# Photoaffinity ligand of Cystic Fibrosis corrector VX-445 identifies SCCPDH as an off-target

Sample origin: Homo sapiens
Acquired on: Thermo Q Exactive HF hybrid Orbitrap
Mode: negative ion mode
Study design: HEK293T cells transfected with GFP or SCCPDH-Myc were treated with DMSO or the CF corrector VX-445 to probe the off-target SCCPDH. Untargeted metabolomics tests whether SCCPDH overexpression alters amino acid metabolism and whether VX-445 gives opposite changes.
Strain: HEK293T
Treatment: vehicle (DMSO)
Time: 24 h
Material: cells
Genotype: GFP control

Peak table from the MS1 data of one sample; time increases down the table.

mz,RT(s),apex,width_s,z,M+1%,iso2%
106.041,20,1.1e5,1,-,-,-
160.841,21,1.4e5,58,-,-,-
162.838,21,1.4e5,59,-,-,-
106.041,24,8.1e4,1,-,-,-
164.835,24,4.2e4,58,-,-,-
116.928,25,2.3e5,10,-,-,-
106.040,28,1.7e5,1,-,-,-
106.040,35,1.4e5,1,-,-,-
173.926,36,3.0e4,53,-,-,-
117.928,38,3.2e4,65,-,-,-
192.928,42,6.1e4,70,-,-,-
106.040,42,1.6e5,1,-,-,-
106.041,44,1.7e5,1,-,-,-
106.041,47,1.3e5,1,-,-,-
106.041,53,1.2e5,2,-,-,-
106.041,56,9.4e4,4,-,-,-
99.926,62,2.8e4,67,-,-,-
106.040,63,1.4e5,2,-,-,-
489.278,70,6.5e4,6,-,-,-
106.041,70,1.7e5,1,-,-,-
115.920,70,5.2e4,54,-,-,-
365.024,71,2.6e4,20,-,-,-
447.092,71,2.4e4,4,-,-,-
485.069,71,1.0e5,4,-,-,-
589.063,71,3.9e4,4,-,-,-
403.066,72,5.7e4,4,-,-,-
825.110,72,2.2e4,3,1,58,-
313.079,72,5.1e4,4,1,18,-
490.281,72,2.2e4,5,-,-,-
165.040,72,7.7e4,4,-,-,-
239.060,72,7.5e4,4,-,-,-
473.283,72,5.8e4,3,1,33,-
376.052,72,4.9e4,4,1,25,-
195.999,73,1.9e5,2,-,-,-
226.995,73,4.7e4,20,-,-,-
330.046,73,3.9e4,4,-,-,-
223.028,73,4.4e4,5,-,-,-
171.831,73,2.8e4,2,-,-,-
254.990,73,2.5e4,8,-,-,-
321.211,73,2.3e4,3,-,-,-
297.243,73,4.3e4,4,-,-,-
98.949,73,3.9e4,4,-,-,-
293.179,73,1.6e5,4,1,14,-
479.213,73,6.1e4,7,-,-,-
553.251,73,4.7e4,6,-,-,-
279.164,74,3.6e4,4,-,-,-
249.150,74,2.8e4,5,-,-,-
167.836,74,7.3e4,11,-,-,-
323.172,74,4.7e4,3,-,-,-
247.044,74,4.0e4,4,-,-,-
255.197,74,3.7e4,4,-,-,-
293.050,74,3.2e4,4,-,-,-
353.216,74,2.7e4,3,-,-,-
337.206,74,2.5e4,3,-,-,-
327.254,74,2.3e4,4,-,-,-
255.026,74,2.2e4,18,-,-,-
239.129,74,5.4e4,5,-,-,-
136.862,74,3.3e4,10,-,-,-
299.259,74,2.8e4,3,-,-,-
155.143,74,2.8e4,4,-,-,-
171.831,74,2.2e4,2,-,-,-
309.175,74,4.9e4,4,-,-,-
207.139,74,3.4e4,4,-,-,-
223.134,74,2.6e4,5,-,-,-
295.155,74,2.4e4,5,-,-,-
212.997,74,2.4e4,2,-,-,-
281.176,75,2.4e4,3,-,-,-
255.822,75,1.6e5,6,-,-,-
259.816,75,5.2e4,5,-,-,-
451.182,75,3.2e4,8,-,-,-
283.192,75,2.9e4,4,-,-,-
447.187,75,2.6e4,10,-,-,-
579.028,75,2.4e4,17,-,-,-
488.023,75,2.3e4,4,-,-,-
435.187,75,1.7e5,5,1,21,-
417.211,75,1.3e5,4,1,31,-
106.040,75,1.1e5,2,-,-,-
465.198,75,3.4e4,6,-,-,-
353.201,75,3.1e4,5,-,-,-
271.228,75,2.5e4,4,-,-,-
373.045,75,2.4e4,6,-,-,-
426.968,75,2.3e4,3,-,-,-
391.161,76,6.4e4,11,1,20,-
253.144,76,6.2e4,5,-,-,-
283.080,76,4.4e4,4,-,-,-
611.293,76,3.8e4,6,-,-,-
313.239,76,2.7e4,5,-,-,-
463.219,76,1.4e5,5,1,26,-
389.182,76,6.6e4,7,-,-,-
213.149,76,6.1e4,4,-,-,-
423.187,76,4.2e4,7,-,-,-
451.219,76,3.0e4,7,-,-,-
134.894,76,2.8e4,7,-,-,-
343.212,76,2.7e4,4,-,-,-
269.176,76,2.6e4,4,-,-,-
293.176,76,1.1e5,4,-,-,-
475.219,76,3.6e4,6,-,-,-
285.207,76,3.0e4,4,-,-,-
209.154,76,2.8e4,3,-,-,-
519.245,76,2.7e4,8,-,-,-
262.075,76,2.7e4,3,-,-,-
437.203,76,2.7e4,7,-,-,-
161.079,76,2.2e4,2,-,-,-
138.019,76,1.7e5,4,-,-,-
257.819,76,1.6e5,6,-,-,-
521.261,76,7.0e4,6,-,-,-
509.224,76,6.4e4,5,1,28,-
255.160,76,3.2e4,4,-,-,-
474.007,76,2.8e4,4,-,-,-
472.010,76,2.6e4,4,-,-,-
219.845,76,2.6e4,5,-,-,-
477.198,76,2.5e4,6,-,-,-
151.112,76,2.4e4,3,-,-,-
193.815,76,2.3e4,6,-,-,-
583.298,76,2.2e4,5,-,-,-
106.040,77,1.2e5,2,-,-,-
447.224,77,8.1e4,5,-,-,-
239.092,77,5.1e4,7,-,-,-
449.203,77,4.1e4,8,-,-,-
595.298,77,3.8e4,4,-,-,-
199.133,77,2.8e4,5,-,-,-
493.266,77,2.7e4,6,-,-,-
299.186,77,2.6e4,6,-,-,-
270.171,77,2.3e4,4,-,-,-
387.166,77,2.2e4,10,-,-,-
537.256,77,8.4e4,6,1,35,-
241.144,77,6.0e4,4,-,-,-
505.266,77,3.3e4,6,-,-,-
315.181,77,2.6e4,6,-,-,-
345.119,77,2.6e4,3,-,-,-
337.184,77,2.5e4,4,-,-,-
283.155,77,2.5e4,4,-,-,-
461.203,77,2.4e4,7,-,-,-
435.223,77,5.4e4,4,-,-,-
373.187,77,5.2e4,5,-,-,-
377.145,77,4.1e4,5,-,-,-
433.208,77,3.8e4,7,-,-,-
491.214,77,3.3e4,6,-,-,-
271.192,77,3.1e4,5,-,-,-
139.076,77,2.9e4,9,-,-,-
419.229,77,2.8e4,6,-,-,-
461.239,77,2.2e4,10,-,-,-
433.172,77,2.2e4,8,-,-,-
509.260,77,4.0e4,6,-,-,-
405.177,77,3.4e4,6,-,-,-
193.086,77,3.3e4,4,-,-,-
549.256,77,3.2e4,5,-,-,-
418.996,77,3.0e4,18,-,-,-
403.161,77,3.0e4,5,-,-,-
431.192,77,2.7e4,11,-,-,-
203.002,77,2.5e4,4,-,-,-
257.176,77,2.5e4,6,-,-,-
243.160,78,8.9e4,4,1,19,-
211.097,78,7.5e4,7,-,-,-
215.165,78,6.7e4,4,-,-,-
403.197,78,6.1e4,9,-,-,-
243.124,78,5.3e4,12,-,-,-
201.802,78,5.0e4,7,-,-,-
477.234,78,4.3e4,9,-,-,-
419.032,78,3.2e4,44,-,-,-
171.831,78,2.9e4,4,-,-,-
167.107,78,2.7e4,5,-,-,-
497.024,78,2.7e4,19,-,-,-
244.985,78,2.5e4,23,-,-,-
507.245,78,2.4e4,7,-,-,-
285.134,78,2.4e4,11,-,-,-
417.177,78,2.4e4,10,-,-,-
525.255,78,2.3e4,7,-,-,-
309.153,78,4.0e4,4,-,-,-
373.150,78,3.2e4,7,-,-,-
435.007,78,2.6e4,12,-,-,-
283.119,78,2.3e4,6,-,-,-
448.227,78,2.2e4,3,-,-,-
219.030,78,1.2e5,4,-,-,-
375.166,78,5.6e4,11,-,-,-
431.228,78,4.1e4,6,-,-,-
359.171,78,2.8e4,12,-,-,-
421.172,78,2.7e4,8,-,-,-
303.007,78,2.6e4,50,-,-,-
385.010,78,2.5e4,19,-,-,-
375.202,78,2.2e4,8,-,-,-
100.933,78,1.5e5,47,-,-,-
227.129,78,5.6e4,4,-,-,-
185.118,78,3.0e4,6,-,-,-
283.137,78,2.6e4,4,-,-,-
183.004,78,2.4e4,4,-,-,-
270.208,78,2.3e4,3,-,-,-
529.013,78,2.2e4,12,-,-,-
215.092,79,9.1e4,5,-,-,-
361.150,79,6.7e4,6,-,-,-
299.149,79,6.4e4,6,-,-,-
349.150,79,4.1e4,5,-,-,-
451.039,79,2.8e4,22,-,-,-
335.013,79,2.7e4,24,-,-,-
377.182,79,2.4e4,12,-,-,-
171.102,79,1.7e5,5,-,-,-
99.045,79,9.8e4,9,-,-,-
229.144,79,6.8e4,6,-,-,-
201.149,79,3.8e4,4,-,-,-
287.150,79,2.5e4,7,-,-,-
